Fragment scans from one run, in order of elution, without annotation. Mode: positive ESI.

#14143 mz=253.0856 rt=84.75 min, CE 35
Mass	Rel. Int. [%]
94.9693	4
108.9921	6
123.0362	6
128.9950	10
151.0604	100
152.1078	8
165.1508	9
169.1121	6
174.9361	10
179.1053	7
189.1330	5
193.0502	6
195.2379	18
197.1342	10
207.2597	6
209.1048	5
211.0007	14
211.9852	10
217.2445	12
225.2077	25
235.1109	78
238.0684	19

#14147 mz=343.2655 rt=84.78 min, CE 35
Mass	Rel. Int. [%]
172.0440	4
186.1245	7
188.1136	4
200.0317	4
203.2203	4
205.1901	13
243.2305	11
245.1912	9
254.1232	5
266.1958	5
282.3118	5
284.2998	23
301.2363	6
307.3000	7
324.3077	31
325.2891	100
326.2876	24

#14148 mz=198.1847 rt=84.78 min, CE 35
Mass	Rel. Int. [%]
67.0020	19
68.9978	55
71.0431	15
71.9825	17
78.9008	26
81.0256	58
83.0397	94
85.0857	12
85.9955	20
93.0910	55
95.0707	40
96.1035	9
96.9794	100
100.0831	47
107.0547	54
109.0496	10
111.0854	38
114.0203	36
121.0476	53
124.0137	13
125.0312	19
128.1329	33
135.1713	15
139.0551	12
156.1152	17
163.1024	17
180.0824	42
181.0848	13

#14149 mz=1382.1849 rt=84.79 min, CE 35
Mass	Rel. Int. [%]
659.7740	100
943.4900	43
1088.3096	79
1113.7654	37
1252.1339	73
1254.2244	53
1363.4094	31

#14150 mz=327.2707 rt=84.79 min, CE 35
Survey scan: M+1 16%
Mass	Rel. Int. [%]
129.0689	6
143.0426	4
213.1384	5
214.1837	5
227.0713	6
228.1326	4
249.2368	8
250.1802	8
282.2762	4
286.2501	6
300.2102	4
309.2339	49
310.2248	100
311.0636	6

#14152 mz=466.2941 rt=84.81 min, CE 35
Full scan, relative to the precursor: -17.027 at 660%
Mass	Rel. Int. [%]
179.1444	14
239.0620	6
249.2770	6
293.2695	11
309.1641	8
313.2479	7
346.1413	7
347.2594	7
394.8332	10
396.0480	11
397.3985	13
398.4219	15
403.2801	6
406.1987	11
407.3581	14
419.4311	10
423.2673	7
424.5008	7
425.3352	18
429.4848	10
430.4115	26
431.3138	10
433.1904	8
434.2545	15
438.2870	9
447.5284	63
448.4345	100
449.3884	12

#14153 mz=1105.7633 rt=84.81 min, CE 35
Mass	Rel. Int. [%]
345.1874	88
398.8882	38
447.3692	60
500.7134	53
503.6908	16
578.2897	40
711.4235	35
715.4000	84
734.6479	16
764.0850	28
811.2625	48
875.6107	21
901.6118	67
911.0796	100
1014.4569	83
1018.2150	89
1046.6036	21
1060.7214	32
1062.0598	43

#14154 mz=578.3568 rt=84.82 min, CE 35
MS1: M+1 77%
Mass	Rel. Int. [%]
222.2010	5
248.1116	8
331.3931	43
398.3492	46
402.3652	100
403.4113	7
440.4080	4
486.2870	4
496.5761	7
514.2281	5
532.3357	12
559.6689	6
560.4439	36
561.3355	5

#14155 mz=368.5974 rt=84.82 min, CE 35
Mass	Rel. Int. [%]
138.0720	4
177.9198	6
181.1763	5
209.0922	7
211.0320	5
225.1100	4
236.9695	6
251.0609	5
279.9203	5
297.9369	8
308.2206	11
309.1127	8
310.1018	7
311.2292	15
320.0887	4
322.1475	7
323.1350	9
326.2610	15
327.1597	33
333.3824	5
336.0072	13
337.0957	6
338.2267	7
339.0869	5
341.3229	6
348.0977	6
350.2861	100
351.2090	45

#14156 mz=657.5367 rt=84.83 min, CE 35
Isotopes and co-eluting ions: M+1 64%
Mass	Rel. Int. [%]
195.1211	5
208.0431	5
245.2834	5
293.2237	7
329.4089	14
414.9720	7
420.8289	5
429.3265	5
446.9678	13
460.2660	16
461.7079	6
474.4805	74
475.4865	18
486.3893	12
488.3758	9
517.5889	15
519.5366	16
536.4294	5
557.0292	5
569.6021	7
599.0763	17
599.8232	9
610.4893	5
611.3782	12
612.4216	9
621.6146	11
639.6176	100
640.6547	26

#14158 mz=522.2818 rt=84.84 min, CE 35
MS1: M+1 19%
Mass	Rel. Int. [%]
337.3060	100
503.6014	10
504.3651	10

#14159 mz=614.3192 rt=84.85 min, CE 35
Mass	Rel. Int. [%]
234.9507	14
255.0402	14
323.3314	13
337.2294	27
409.2600	19
419.5003	51
420.4185	13
429.3721	19
433.9203	20
457.3799	31
465.4256	21
483.3871	20
516.3888	13
525.2656	31
526.3736	16
531.3370	14
539.3008	26
541.6317	15
553.4092	27
567.5875	60
568.3549	13
581.4669	20
594.0529	13
595.4665	100
596.5783	54
597.5809	40
604.8882	27
606.0972	12

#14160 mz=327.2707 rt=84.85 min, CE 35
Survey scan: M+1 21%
Mass	Rel. Int. [%]
129.0200	4
142.9545	5
154.9877	5
228.0895	7
249.1757	5
250.2230	7
282.3190	6
292.3124	6
309.2572	44
310.2720	100
311.0382	6

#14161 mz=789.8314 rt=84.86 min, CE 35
Mass	Rel. Int. [%]
327.9431	17
372.1318	21
375.1397	14
394.4282	17
402.2723	19
445.3242	17
455.5342	17
495.4222	21
503.1249	15
507.6968	19
547.5876	100
561.2056	30
563.2875	27
595.5628	16
611.7574	23
645.5263	31
651.5794	26
655.3044	15
677.7514	16
685.6198	17
715.4557	59
732.9627	18
744.5870	19
757.3824	19
770.8427	33
771.5828	71
772.5480	37
773.9158	16

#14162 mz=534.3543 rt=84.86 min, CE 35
Mass	Rel. Int. [%]
198.1497	100
449.2990	7
463.8497	18
488.4172	6
490.5807	5
515.6604	10
516.4171	43

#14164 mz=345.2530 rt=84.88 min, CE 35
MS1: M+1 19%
Mass	Rel. Int. [%]
120.0224	7
147.0508	6
148.0867	22
160.0184	20
161.0418	17
162.0659	89
163.1720	7
174.0826	20
176.0794	6
188.0805	29
189.0383	33
190.1083	4
193.1550	11
205.0505	45
206.0827	40
207.1108	34
232.2835	8
244.2141	8
268.2706	6
274.2400	9
286.2288	98
287.2964	6
300.2963	17
310.3679	5
317.2904	6
327.3461	11
328.2919	100
329.3088	6

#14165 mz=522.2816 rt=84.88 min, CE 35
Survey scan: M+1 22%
Mass	Rel. Int. [%]
337.3289	100
503.5693	9
504.3184	12

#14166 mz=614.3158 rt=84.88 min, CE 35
Mass	Rel. Int. [%]
327.2956	13
363.3724	14
367.2764	18
380.3836	15
382.0439	13
395.3470	13
399.4095	12
418.7846	23
419.5157	79
420.3280	12
441.1123	13
462.3570	15
483.6669	21
498.2327	12
527.3031	16
543.3688	12
552.4382	17
553.6821	15
567.6530	20
570.4721	15
577.5651	15
579.3196	21
581.5496	21
582.2629	12
595.4053	100
596.4025	69
597.2448	37
602.2507	19

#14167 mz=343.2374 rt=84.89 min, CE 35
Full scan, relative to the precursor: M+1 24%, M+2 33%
Mass	Rel. Int. [%]
162.0841	6
172.0554	13
176.0838	6
186.0622	25
188.0834	9
193.0770	12
200.1574	13
204.9994	38
214.2120	5
219.1812	7
228.2074	9
230.1696	10
231.2014	5
233.0988	11
243.2286	37
244.1552	7
245.1315	18
247.2283	5
256.2032	7
259.1853	5
272.1754	12
284.2034	100
298.3538	9
301.3577	8
308.2627	6
324.4041	15
325.3274	43
326.3420	30

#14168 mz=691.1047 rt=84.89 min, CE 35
Mass	Rel. Int. [%]
276.1080	21
342.2104	10
369.3154	9
391.1843	10
393.4423	15
399.2964	13
422.8576	10
448.3998	69
490.5529	12
503.0862	12
519.8160	12
589.0995	16
590.6689	15
607.6268	19
608.3798	11
613.8281	17
616.2547	9
617.3605	14
631.0957	39
646.4871	29
647.3708	16
654.2854	23
655.4695	15
658.4944	9
662.6450	11
671.9754	15
672.7740	100
673.7179	47

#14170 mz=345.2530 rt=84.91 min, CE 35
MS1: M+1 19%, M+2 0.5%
Mass	Rel. Int. [%]
120.0139	4
134.0432	5
147.0106	5
148.0743	23
160.0213	19
161.1295	20
162.0576	88
163.1312	7
174.1256	20
176.1174	8
187.9109	31
189.0414	38
193.0395	14
205.0584	42
206.0469	42
207.1259	28
232.1853	9
244.2881	7
268.3385	6
274.0789	11
286.2548	100
287.3036	5
310.3118	6
317.3545	6
326.7310	5
328.2926	88
329.3152	5

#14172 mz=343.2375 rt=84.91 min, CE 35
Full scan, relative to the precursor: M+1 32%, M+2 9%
Mass	Rel. Int. [%]
160.1747	5
162.1798	6
172.0886	12
174.1234	6
176.0816	6
186.1469	26
188.0852	8
193.0732	13
200.1937	14
205.1012	38
214.1580	7
219.2028	9
228.1474	12
230.1566	8
231.1737	5
233.2366	11
243.1358	38
244.1741	8
245.1584	18
259.2684	5
266.2021	5
272.2262	13
284.2830	100
298.3593	11
301.2032	6
308.3660	6
325.3324	40
326.2817	28

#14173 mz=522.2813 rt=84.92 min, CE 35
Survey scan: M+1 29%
Mass	Rel. Int. [%]
337.3155	31
338.3348	100
504.5367	10
505.3423	20

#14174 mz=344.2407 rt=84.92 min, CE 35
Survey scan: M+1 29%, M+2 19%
Mass	Rel. Int. [%]
148.0695	12
160.0242	12
162.0780	34
172.0679	10
174.1495	9
176.0513	8
186.0665	22
188.1105	18
189.0536	14
192.9674	17
200.1737	14
205.1090	43
206.1687	15
207.1246	12
214.1998	9
228.0992	12
242.0764	10
243.1122	38
244.1081	13
245.1427	20
272.3122	13
284.1916	100
285.2582	30
286.3229	35
298.2827	7
325.3301	14
326.2684	32
328.2975	35

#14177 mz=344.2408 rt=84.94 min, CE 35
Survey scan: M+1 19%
Mass	Rel. Int. [%]
160.0956	11
162.1108	19
172.0398	14
174.1838	10
186.0282	30
188.1185	11
189.1012	8
193.1096	14
200.0054	17
205.0506	40
206.0706	13
214.1550	7
219.1332	9
228.1114	10
230.1980	8
233.1725	11
243.1357	39
244.1143	19
245.1973	18
259.2958	7
272.2563	13
284.2059	100
285.2343	26
286.2809	17
325.2561	14
326.2862	38
327.3433	10
328.3646	21

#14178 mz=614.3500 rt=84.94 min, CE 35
Mass	Rel. Int. [%]
264.9830	29
325.2713	24
326.3290	34
330.2769	28
343.8740	25
381.3932	30
395.4731	25
396.4150	26
418.3415	23
419.4279	56
455.4818	32
487.0198	43
497.2559	42
499.0754	25
507.2162	29
525.3369	23
526.6479	30
540.8779	40
549.6336	24
551.4855	26
553.6849	64
554.7840	69
567.4307	47
568.3735	35
570.3602	48
595.5143	97
596.4432	100
597.1866	51

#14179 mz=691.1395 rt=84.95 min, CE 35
Mass	Rel. Int. [%]
276.1362	17
345.2739	11
346.3076	31
374.2283	13
392.4088	11
399.2219	29
423.2271	11
448.5011	32
491.9228	15
495.5297	13
509.0549	12
560.4047	15
561.5351	11
563.5732	13
577.5482	13
602.4658	13
607.7733	11
626.4498	15
628.7514	19
630.9302	27
631.8069	14
646.9093	17
647.5440	13
658.4986	22
672.5124	86
673.6100	100
674.7399	21
676.4250	12

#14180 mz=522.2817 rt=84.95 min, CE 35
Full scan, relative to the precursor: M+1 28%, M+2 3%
Mass	Rel. Int. [%]
337.3661	38
338.4143	100
479.1374	5
504.4496	14
505.3370	28

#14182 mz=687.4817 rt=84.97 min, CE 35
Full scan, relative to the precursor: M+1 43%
Mass	Rel. Int. [%]
205.1945	15
223.0244	16
250.9770	18
263.2191	25
331.2679	15
341.8489	19
385.3778	17
389.1176	32
391.2136	17
411.3336	17
429.3384	21
465.4596	15
469.7092	24
473.4291	16
485.4392	24
505.3450	33
509.3071	28
558.7754	18
613.2465	16
615.7680	21
627.6481	17
641.6398	17
651.2916	25
663.7853	26
668.3228	33
669.1265	58
669.8318	100
678.5362	19

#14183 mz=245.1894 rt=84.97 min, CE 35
Mass	Rel. Int. [%]
93.0126	21
104.9776	24
106.9932	36
119.0168	30
121.0468	26
129.0578	23
131.1569	22
133.0940	50
135.0816	38
143.0370	26
145.1427	22
147.0716	56
149.1566	25
156.9948	37
159.0719	22
161.0341	100
163.1544	20
171.1320	32
175.0617	74
185.1720	40
187.2009	23
189.1681	60
201.2227	22
203.1137	48
215.0125	58
217.2318	38
227.0851	87
230.0660	34

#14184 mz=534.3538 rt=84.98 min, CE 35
Mass	Rel. Int. [%]
198.1067	100
337.3224	5
343.3611	6
463.9750	13
488.3547	8
498.9314	5
516.3074	39
517.1943	8

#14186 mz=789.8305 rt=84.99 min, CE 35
Mass	Rel. Int. [%]
333.3383	15
405.1827	14
417.3047	8
433.4172	10
472.3503	17
480.1249	10
487.3818	17
547.5558	72
610.6219	12
623.7515	11
635.0139	11
640.9522	9
646.4435	12
660.9635	14
679.1605	10
699.4286	10
708.6384	17
715.3416	33
727.7072	20
733.5324	59
736.3162	12
737.7880	9
743.6418	25
744.4968	11
745.3701	14
758.1376	20
771.5196	100
772.6283	26

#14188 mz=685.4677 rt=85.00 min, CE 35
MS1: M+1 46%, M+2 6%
Mass	Rel. Int. [%]
221.1312	9
291.1829	10
335.1169	11
343.2503	10
381.3664	9
463.3604	14
465.1027	14
479.3735	12
485.3851	13
493.5381	38
503.0995	20
505.1032	8
509.1910	9
518.3096	9
523.9578	26
525.3258	17
543.3792	10
556.3907	14
586.9012	14
591.7001	14
597.8044	10
608.7923	9
633.7565	11
639.3792	14
649.1494	12
653.3242	23
666.5814	28
667.4976	100

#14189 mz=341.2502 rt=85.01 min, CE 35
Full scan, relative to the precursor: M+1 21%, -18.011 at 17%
Mass	Rel. Int. [%]
135.1338	5
217.1554	5
231.2343	5
282.2972	5
323.2677	100

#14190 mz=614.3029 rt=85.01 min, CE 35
Mass	Rel. Int. [%]
227.1844	11
276.9629	10
343.3455	22
367.0911	16
371.1243	10
392.8405	16
419.4662	18
442.0744	24
447.4189	12
465.8960	10
493.4854	11
494.5565	14
540.6957	12
545.3225	13
551.8058	18
555.4130	22
564.9230	12
567.9296	16
569.4901	41
570.7634	21
573.0551	42
577.1356	30
578.1550	19
582.2663	21
595.4205	100
596.4653	61
597.3342	21
604.8128	49

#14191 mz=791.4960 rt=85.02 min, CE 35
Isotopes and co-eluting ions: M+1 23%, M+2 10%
Mass	Rel. Int. [%]
312.1565	8
331.1471	7
335.0020	20
525.2972	7
541.4628	6
546.4132	11
547.6236	27
548.4308	9
549.5323	19
557.7675	9
587.1661	7
589.7578	10
591.2983	29
597.8681	6
625.2127	7
657.2700	11
660.4423	9
681.9930	7
698.3458	10
717.6514	9
734.6380	12
747.3638	26
755.3032	12
759.4150	10
770.3365	18
772.7189	34
773.4760	100
775.1260	11

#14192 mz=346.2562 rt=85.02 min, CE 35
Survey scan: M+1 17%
Mass	Rel. Int. [%]
134.0141	6
147.1198	8
148.0169	19
160.0039	15
161.1095	16
162.0670	71
163.1109	15
174.1187	19
176.1117	7
188.0618	24
189.1434	30
190.1342	7
193.1052	9
205.1062	29
206.1205	45
207.1420	35
232.1726	8
244.1951	10
245.1875	10
246.0869	6
268.1705	5
285.2529	7
286.2694	100
287.2001	29
300.3220	15
327.3042	11
328.3017	77
329.3541	20

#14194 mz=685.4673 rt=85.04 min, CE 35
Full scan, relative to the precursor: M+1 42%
Mass	Rel. Int. [%]
327.7123	10
343.3593	13
349.3397	14
367.4057	10
393.9556	14
417.3558	11
467.3575	11
479.3642	11
493.6672	19
497.2406	22
502.6744	28
503.3672	26
513.8502	13
519.2493	15
523.7817	56
545.7673	20
551.8927	12
565.6998	15
585.2414	18
611.2748	21
612.3449	13
613.5647	15
627.3383	16
639.0352	19
639.6700	12
666.9839	58
667.6451	100
668.4736	29

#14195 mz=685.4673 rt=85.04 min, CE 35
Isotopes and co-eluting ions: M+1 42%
Mass	Rel. Int. [%]
215.0973	11
264.2132	12
343.1804	21
394.0877	9
427.6733	9
429.0087	9
490.4443	13
493.7206	39
502.7101	11
504.2800	10
512.3145	12
515.7878	15
524.8148	18
525.5428	10
532.2502	10
540.2460	11
550.5688	15
561.2241	13
567.6526	12
619.5897	12
625.4520	14
626.9879	24
640.4820	16
642.5546	9
650.5623	12
654.0225	37
668.2726	100
669.3309	21

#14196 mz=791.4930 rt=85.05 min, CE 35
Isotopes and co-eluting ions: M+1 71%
Mass	Rel. Int. [%]
293.0909	16
310.1118	12
323.6545	18
340.3038	13
398.1133	15
463.3151	15
471.4415	18
477.5385	12
531.6865	17
548.6164	22
549.4653	13
571.1730	15
591.3978	18
612.0610	13
614.5898	17
645.5676	14
654.7382	19
662.7896	23
673.2709	14
703.9933	33
705.0327	21
731.6921	35
755.3596	20
759.5877	29
772.9105	100
773.6059	85
774.3601	38
775.1957	15

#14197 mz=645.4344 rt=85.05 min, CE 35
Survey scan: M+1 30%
Mass	Rel. Int. [%]
245.1460	34
263.2000	100
311.2223	19
361.3771	18
369.1655	18
377.2146	19
397.3422	17
403.4612	22
414.2725	18
420.1541	17
442.9940	19
466.1597	19
472.6713	34
473.4068	16
483.5728	39
489.3416	25
549.3575	44
586.8143	24
599.1279	42
601.4205	26
608.9402	22
610.8329	18
615.5652	18
622.4568	16
626.6767	81
627.3336	71
627.9408	21
636.0795	42

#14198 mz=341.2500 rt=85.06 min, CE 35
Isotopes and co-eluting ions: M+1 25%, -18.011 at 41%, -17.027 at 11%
Mass	Rel. Int. [%]
121.0290	5
135.1362	5
217.1573	4
247.1876	5
282.2356	15
305.2911	4
323.2383	100
324.3142	7

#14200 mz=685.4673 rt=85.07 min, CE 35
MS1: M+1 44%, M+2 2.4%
Mass	Rel. Int. [%]
244.0011	16
283.1504	14
341.3517	14
406.1418	15
442.3789	21
446.0019	21
452.4780	18
463.1813	12
476.8888	29
494.1417	79
504.3260	16
514.7020	15
523.3667	12
525.6943	15
536.4610	15
556.5012	11
608.4552	14
612.8161	28
622.1963	14
640.2567	28
642.3668	30
652.4737	16
653.6406	29
654.4330	38
656.5609	14
667.6048	16
668.5616	100
669.4986	35

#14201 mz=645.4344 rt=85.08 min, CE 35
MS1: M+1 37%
Mass	Rel. Int. [%]
244.0855	14
244.8339	19
263.2838	93
298.3044	10
322.7583	32
341.0737	18
342.3712	11
385.3287	12
397.4865	14
434.7290	17
441.0710	11
455.3790	11
489.2969	24
530.1129	15
533.4536	11
540.5557	12
548.1758	12
549.4050	21
582.7776	11
585.4225	15
586.6230	26
597.3925	11
599.3407	22
600.9482	17
616.9429	33
625.4841	14
626.6589	100
627.5207	23

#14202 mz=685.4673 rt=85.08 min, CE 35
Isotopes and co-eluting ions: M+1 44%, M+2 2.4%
Mass	Rel. Int. [%]
343.3772	29
351.4192	23
353.1566	14
417.2045	13
429.2141	16
451.4939	12
479.7006	17
495.7397	24
505.5753	18
515.9679	48
526.6141	17
527.7311	12
557.1648	16
571.6741	19
573.1451	13
595.4130	13
598.3824	27
626.4191	31
627.4285	15
629.5228	16
633.7878	16
643.7023	16
647.3301	13
669.2173	100
670.1238	27
670.8256	11
678.0429	14
678.8420	13

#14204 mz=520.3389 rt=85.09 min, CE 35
Mass	Rel. Int. [%]
184.0175	58
502.4323	100

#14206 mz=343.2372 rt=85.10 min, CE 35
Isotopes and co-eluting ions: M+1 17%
Mass	Rel. Int. [%]
162.0675	8
172.0163	8
173.0963	9
186.1150	15
187.0808	21
188.1470	7
189.1036	7
193.0979	8
200.0792	9
201.1786	10
205.1521	20
206.1193	20
220.2278	7
229.1158	7
231.2265	7
243.1530	21
244.1415	34
245.1494	16
246.1548	15
273.2861	12
284.2501	17
285.2386	100
286.2367	17
299.3107	9
309.3163	9
326.2444	10
327.2980	32
328.2875	9

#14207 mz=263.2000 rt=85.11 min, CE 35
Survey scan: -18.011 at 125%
Mass	Rel. Int. [%]
95.0458	7
107.0457	5
109.0504	6
118.9799	8
121.0986	6
123.0729	7
125.0563	34
133.1111	8
135.0358	11
137.0022	9
139.1129	4
147.0821	12
149.0745	12
151.0771	71
161.0623	18
163.0582	17
165.0845	13
175.0562	11
177.0610	5
185.1227	4
189.1225	8
193.0997	7
203.2126	10
217.2020	22
221.1893	12
227.2222	16
235.2568	18
245.1982	100

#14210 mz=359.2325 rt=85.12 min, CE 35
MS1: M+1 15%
Mass	Rel. Int. [%]
193.1242	11
300.2883	12
314.2333	13
324.2971	6
330.3918	7
331.3105	26
341.3149	54
342.2173	100

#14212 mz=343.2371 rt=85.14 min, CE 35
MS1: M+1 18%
Mass	Rel. Int. [%]
162.1073	7
172.0681	9
173.1662	9
186.0893	15
187.0823	24
188.0909	8
189.1353	7
193.0453	9
194.1585	7
200.0918	8
201.1184	12
205.0461	18
206.1116	25
229.2038	7
231.2522	11
234.2029	8
243.1475	23
244.0942	40
245.1169	19
246.2288	15
273.2580	14
285.2437	100
286.2165	17
299.2871	10
309.2775	9
326.3476	15
327.3120	28
328.3241	9

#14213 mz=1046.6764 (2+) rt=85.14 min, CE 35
Mass	Rel. Int. [%]
293.8930	64
342.1010	51
378.4428	74
390.2761	67
466.3950	45
568.0280	61
693.3091	40
697.0430	42
703.5907	54
734.4324	75
739.8929	48
753.6661	41
849.6608	72
899.7847	100
917.4371	45
919.1697	48
928.2510	57
956.7140	52
963.6506	55
965.3743	81
975.5237	51
1002.7324	75
1003.6328	92
1014.2886	81
1016.8057	71
1029.6917	44
1031.2207	74
1032.6436	48

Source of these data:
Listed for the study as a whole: Petroselinum crispum, blank sample
Acquired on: LTQ-FT (Thermo Fisher Scientific)
Sample: tissue: root; organism: Petroselinum crispum; treatment: cultivation shelf grown
Dataset: LC-MS analysis of parsley
